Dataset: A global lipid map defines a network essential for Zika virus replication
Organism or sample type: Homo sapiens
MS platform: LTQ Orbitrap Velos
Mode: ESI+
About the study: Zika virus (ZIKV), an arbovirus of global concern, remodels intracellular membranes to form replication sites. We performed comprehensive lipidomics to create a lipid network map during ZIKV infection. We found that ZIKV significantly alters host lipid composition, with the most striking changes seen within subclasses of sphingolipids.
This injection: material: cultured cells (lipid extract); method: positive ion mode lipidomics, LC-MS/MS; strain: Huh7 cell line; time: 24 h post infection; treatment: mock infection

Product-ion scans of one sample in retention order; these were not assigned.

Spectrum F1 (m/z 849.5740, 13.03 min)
strong (>30%): 582.264 364.095 470.065 219.098 581.630
medium (5-30%): 526.158 308.058 744.450 800.565 688.268 743.792 799.637 580.045 832.597 576.164 720.246 580.772
weak (<5%): 776.432 336.203 632.356 203.129 798.482 742.731 686.863 831.723 251.984 614.340 524.709

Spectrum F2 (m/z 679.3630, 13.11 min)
strong (>30%): 662.699
medium (5-30%): 184.180 597.314 661.990 661.042 594.363 621.127 635.240 672.297 598.100 618.951 595.239 492.474 548.493 540.541 652.425 663.355 659.565 373.252 291.195 508.674 555.285 537.416 622.067 619.706 197.037 345.152 651.165

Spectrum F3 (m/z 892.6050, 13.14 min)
strong (>30%): 507.248 508.299 505.299 506.288 874.543
medium (5-30%): 489.356 410.332 649.644 807.716 805.829 871.293 810.271 407.301 490.300 834.886 487.238 832.396 806.797 875.752 632.577
weak (<5%): 811.099 510.478 385.415 488.255 739.109 509.429 833.434 409.347

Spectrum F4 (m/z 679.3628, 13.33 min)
strong (>30%): 662.509 183.942 661.209
medium (5-30%): 596.832 594.285 621.303 491.217 184.942 538.329 611.704 670.589 597.972 511.947 329.005 533.832 398.330 636.226 631.792 429.406 619.438 664.608 591.331 564.453 223.087
weak (<5%): 573.427 618.025 545.226 613.184

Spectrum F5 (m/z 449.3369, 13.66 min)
strong (>30%): 431.395 432.418 391.228
medium (5-30%): 407.091 389.323 405.936 290.318 405.235 365.059 367.096 331.282 413.260 392.184 364.074 291.125 309.296 307.375 393.135 284.984 289.237 353.437 368.171 128.921 217.178 295.301 375.299 360.310 388.444

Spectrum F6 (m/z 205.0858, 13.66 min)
strong (>30%): 164.921 178.960 205.089
medium (5-30%): 162.128 135.116 155.139 105.975 102.089

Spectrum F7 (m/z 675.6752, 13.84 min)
strong (>30%): 184.073
medium (5-30%): 185.077 186.078 338.343
weak (<5%): 128.954 433.358 583.940 116.047 471.773 168.220 375.447 213.115 272.811

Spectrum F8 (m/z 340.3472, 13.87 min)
strong (>30%): 323.349 305.311
medium (5-30%): 322.370 304.380
weak (<5%): 284.254 227.277 228.267 241.284 171.145 199.222 213.258 255.302 269.329 136.103 150.134 248.143 221.239 324.212 157.178 165.130 123.150 178.175 137.095 249.316 151.103

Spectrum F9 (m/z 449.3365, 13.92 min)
strong (>30%): 431.170 363.970 366.880
medium (5-30%): 291.184 308.207 432.238 364.964 140.962 128.892 389.082 391.206 438.221 335.850 441.175 99.126 264.865 404.864 263.186 433.013 221.158 380.978 167.211 145.164 123.165 100.041 290.187 349.017 367.845

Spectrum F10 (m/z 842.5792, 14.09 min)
strong (>30%): 842.579
medium (5-30%): 463.296 485.179 783.671 824.659 755.538 486.317 782.568 461.338 784.590 657.561 266.097 586.305
weak (<5%): 798.586 757.025 464.231 785.585 722.520 487.440 757.866 588.730 580.504 503.210 780.974 577.680 481.193 760.234 511.664

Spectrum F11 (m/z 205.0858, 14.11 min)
strong (>30%): 164.920 162.127 178.960 145.171 149.007

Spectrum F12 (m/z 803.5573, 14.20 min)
strong (>30%): 219.182 220.152 786.551
medium (5-30%): 221.168 785.920 730.528 203.118 204.148
weak (<5%): 784.965 729.528 561.448 562.303 784.170 674.476 506.243 728.723 618.464 617.005 205.146 673.580 560.357 505.197

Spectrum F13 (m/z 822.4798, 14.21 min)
strong (>30%): 766.473 604.353
medium (5-30%): 548.278 386.195
weak (<5%): 763.559 762.506 804.581 560.077 518.300 330.057 760.416

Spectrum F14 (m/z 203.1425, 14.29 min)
strong (>30%): 143.170 161.177 175.186 185.205 157.190
medium (5-30%): 95.132 123.140 162.102 159.026 187.217
weak (<5%): 147.120 81.109

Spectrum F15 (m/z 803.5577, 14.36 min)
strong (>30%): 219.129 220.124 786.429
medium (5-30%): 221.124 730.480 785.219 203.170
weak (<5%): 204.183 729.498 716.478 787.122 562.290 561.340 560.423 783.909 674.302 505.206 618.441 728.845 673.218

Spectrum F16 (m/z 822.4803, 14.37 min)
strong (>30%): 604.270 766.401
medium (5-30%): 386.113 763.428 804.537 794.534
weak (<5%): 737.236 764.507 370.142 548.195 762.292 738.145 637.531 623.489 796.317 483.299 537.844 605.071 741.173 759.165 702.654 484.210 711.163 767.483 778.118

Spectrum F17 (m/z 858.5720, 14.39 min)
strong (>30%): 673.584 773.358 840.228 771.587
medium (5-30%): 778.626 598.645 800.515 640.388 798.411 283.843 760.738 828.790 774.359 561.531 580.108 755.714 799.372 422.101 674.349 320.812 838.407 772.253 520.290 497.239 822.558 777.174 712.480 378.339

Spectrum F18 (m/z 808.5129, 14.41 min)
strong (>30%): 623.498 589.346 370.128 590.349 371.140
medium (5-30%): 588.285 372.149 241.184 484.551 591.363
weak (<5%): 242.081 723.673 727.097 726.134 750.724 722.933 749.501 748.445 724.540 751.593 635.477 747.665 537.484 522.258 790.494 337.237 710.673 791.800

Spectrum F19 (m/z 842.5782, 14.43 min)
strong (>30%): 577.688 657.528 824.409 463.205 757.403 485.365 724.605 586.251 755.616 782.128 683.239 784.776 599.716 742.268 744.900
medium (5-30%): 704.319 746.941 464.401 533.036 761.131 806.362 639.452 487.296 723.634 773.794 795.806 486.271 622.721

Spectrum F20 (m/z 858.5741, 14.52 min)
strong (>30%): 673.640
medium (5-30%): 798.539 776.803 771.536 598.492 840.510 773.714 799.661 784.675 774.486 823.652 743.528 797.637 348.811 657.358 570.708 801.582 815.204 502.326 508.175 602.097 838.441 498.394 787.332 695.244 481.158 285.147 479.182

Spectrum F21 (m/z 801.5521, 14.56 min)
strong (>30%): 219.108
medium (5-30%): 715.456 784.523 783.712 728.521 203.205
weak (<5%): 743.363 741.575 719.335 742.557 504.166 639.443 716.926 782.569 219.979 727.862 560.407 184.083 559.631 765.423 616.687 623.526 448.315

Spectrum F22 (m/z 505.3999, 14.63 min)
strong (>30%): 505.407 487.568 445.097 447.217 497.224
medium (5-30%): 329.336 422.983 488.597 351.244 486.831 463.001 446.438 475.225 313.248 483.274 407.305 428.328 370.778 465.910 418.178 424.041 341.073 464.249 448.135
weak (<5%): 449.199 442.006 344.233 408.929

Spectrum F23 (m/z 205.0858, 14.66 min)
strong (>30%): 164.920 162.128 178.959
medium (5-30%): 164.191 190.097 144.062

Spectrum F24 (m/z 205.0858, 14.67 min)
strong (>30%): 149.099
medium (5-30%): 163.177
weak (<5%): 149.843 147.125 162.178 103.112 121.131

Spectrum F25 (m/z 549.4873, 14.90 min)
strong (>30%): 549.484 237.182 313.232
medium (5-30%): 239.243 135.031 265.182 219.150 209.127 475.465 211.138 293.247 121.119 149.155 531.406 123.112 267.144
weak (<5%): 540.998 151.172 137.118 238.157 163.136 165.084 125.141 247.235 491.175 191.137 139.061 177.231

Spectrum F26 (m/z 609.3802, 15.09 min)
strong (>30%): 591.344 355.036 592.417 471.480 419.222 550.695
medium (5-30%): 551.556 549.311 475.549 279.027 310.169 522.488 445.491 282.323 377.420 281.100 533.945 487.833 363.165 159.051 563.472 196.026 410.184 565.317 371.359 523.608 574.433 527.211

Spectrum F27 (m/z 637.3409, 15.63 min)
strong (>30%): 431.180 375.081
medium (5-30%): 367.194 353.146 581.284 385.161
weak (<5%): 337.154 311.117 417.093 281.109 297.185 318.980 315.121 605.427 371.255 255.056 619.307 225.138 449.258

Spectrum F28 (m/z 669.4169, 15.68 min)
strong (>30%): 308.287 309.172 362.293 361.286 651.565 611.442
medium (5-30%): 571.528 210.155 658.480 587.410 609.303 485.847
weak (<5%): 525.443 469.441 612.167 211.258 581.693 545.446 549.581 585.363 453.507 397.301 627.012 359.924 175.190 384.212 409.258 465.520

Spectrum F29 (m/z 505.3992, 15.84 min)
strong (>30%): 487.445 447.296 488.503 429.459 469.474
medium (5-30%): 374.258 496.880 474.495 350.398 305.265 237.198 459.553 309.267 400.072 448.448 461.531 250.179 307.277 464.493 485.193 412.264 329.268
weak (<5%): 157.010

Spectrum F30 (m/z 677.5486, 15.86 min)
strong (>30%): 184.073
medium (5-30%): 185.077 186.078
weak (<5%): 125.000

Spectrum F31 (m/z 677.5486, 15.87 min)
strong (>30%): 184.035
medium (5-30%): 185.019 659.543 186.048

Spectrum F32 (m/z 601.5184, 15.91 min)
strong (>30%): 601.525 345.219 339.228
medium (5-30%): 313.287 239.136 289.184 271.180 189.091 327.235 527.481 163.151 145.037 177.158 365.322 175.154 159.137 131.001 187.110 135.118 265.182 263.170 203.136 161.063 319.288 215.181 149.072 133.026 173.123

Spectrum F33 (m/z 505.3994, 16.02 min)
strong (>30%): 487.486 488.269 497.098 447.235 379.360 329.369
medium (5-30%): 377.277 444.383 463.103 489.003 352.819 388.926 466.815 420.041 445.420 469.450 450.167 421.063 365.083 448.347 459.291 477.581
weak (<5%): 267.335

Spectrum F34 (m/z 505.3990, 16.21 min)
strong (>30%): 487.394 488.385
medium (5-30%): 497.121 155.144 419.271 409.265 460.862 445.310 263.258 251.879 343.127 447.438 449.324 418.387 471.089 357.335 459.556 443.350 293.173 469.564 489.350 371.098 375.432 446.263 260.748 344.251
weak (<5%): 238.822 348.073

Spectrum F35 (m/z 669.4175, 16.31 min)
strong (>30%): 611.404 571.590
medium (5-30%): 549.584 543.528 545.531
weak (<5%): 652.748 609.459 651.705 544.652 213.160 308.374 413.332 613.864 385.274 626.586

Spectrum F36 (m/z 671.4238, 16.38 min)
strong (>30%): 612.451 613.354 572.526 573.551
medium (5-30%): 653.572 662.878 297.267 571.606 530.546 611.395 551.499 556.500 609.520 485.211 595.339
weak (<5%): 602.853 547.515 548.475 307.114 425.042 649.004 311.351 578.607 558.341 531.344 628.487 473.268 312.175

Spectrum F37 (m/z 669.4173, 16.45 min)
strong (>30%): 571.529 611.325 545.495
medium (5-30%): 549.430 669.426 544.814 522.565
weak (<5%): 403.108 627.262 441.210 633.498 317.257 612.192 283.314 652.419 650.563 572.928 626.588

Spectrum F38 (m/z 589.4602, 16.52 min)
strong (>30%): 531.394 339.297
medium (5-30%): 327.393 265.296 353.417 251.270 313.374 333.359 571.671 131.018 515.594 319.312 237.220 279.339 325.355 239.270 151.142
weak (<5%): 135.066 571.009 417.879 347.402 553.515 560.374 301.298 367.417 181.202 484.157 149.081

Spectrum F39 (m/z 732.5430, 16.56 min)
strong (>30%): 184.090
medium (5-30%): 185.084 186.094

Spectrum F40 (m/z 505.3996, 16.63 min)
strong (>30%): 487.477 497.063
medium (5-30%): 447.262 431.299 488.514 496.043 281.288 449.411 469.480 423.332 445.456 475.415 165.134 450.282 477.072 463.372 282.265 245.239 429.313 489.335 331.096 311.361
weak (<5%): 221.181 379.361 390.074 395.370 252.247 353.422

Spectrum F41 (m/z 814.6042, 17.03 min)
strong (>30%): 184.073
medium (5-30%): 631.464 629.542 574.728 491.846 442.404 292.723 383.467 464.995 92.006 114.938

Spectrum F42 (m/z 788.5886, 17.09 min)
strong (>30%): 730.554 603.525 647.509
weak (<5%): 184.039 601.659

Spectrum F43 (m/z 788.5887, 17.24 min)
strong (>30%): 647.525 603.554
medium (5-30%): 730.568

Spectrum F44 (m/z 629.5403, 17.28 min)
strong (>30%): 342.270 341.287 343.273
medium (5-30%): 270.248 269.189
weak (<5%): 203.135 204.227 271.170 396.350 344.230 340.343 395.271 171.126 268.288 345.256 145.084 288.274 339.304 159.102

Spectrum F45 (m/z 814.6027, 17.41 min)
strong (>30%): 629.570
medium (5-30%): 628.740 756.603 627.613
weak (<5%): 673.589 771.172 715.637 342.351

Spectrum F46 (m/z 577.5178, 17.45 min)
strong (>30%): 341.294 577.523
medium (5-30%): 265.256 237.279 239.253 267.243 503.601 247.238 135.079 339.361
weak (<5%): 321.262 123.140 137.087 293.363 313.319 149.190 151.099 342.307 266.263 121.129 177.144 521.555 179.229 153.190 209.252 238.250

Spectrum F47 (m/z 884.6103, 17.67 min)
strong (>30%): 884.605 184.073
medium (5-30%): 185.077
weak (<5%): 186.077 797.499 125.000 807.172 758.633 202.810 150.111 616.213 138.053 98.984 428.155 259.069 820.372

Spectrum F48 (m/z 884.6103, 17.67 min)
strong (>30%): 627.533 258.098 783.633 184.085
medium (5-30%): 797.586 816.775 826.588 699.549 796.589 185.108 824.664
weak (<5%): 802.624 741.568

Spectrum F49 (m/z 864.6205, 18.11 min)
strong (>30%): 806.543 846.671 679.511
medium (5-30%): 521.619 522.593
weak (<5%): 540.556 520.610 766.865 723.338 804.754

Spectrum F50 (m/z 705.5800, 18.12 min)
strong (>30%): 184.073
medium (5-30%): 185.077 186.077

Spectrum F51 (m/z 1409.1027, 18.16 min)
strong (>30%): 889.652 703.572 706.555 704.578 888.896
medium (5-30%): 705.632 887.652 886.669 720.556
weak (<5%): 717.607 685.607 830.675 809.726 718.640 791.713 1350.184 719.642
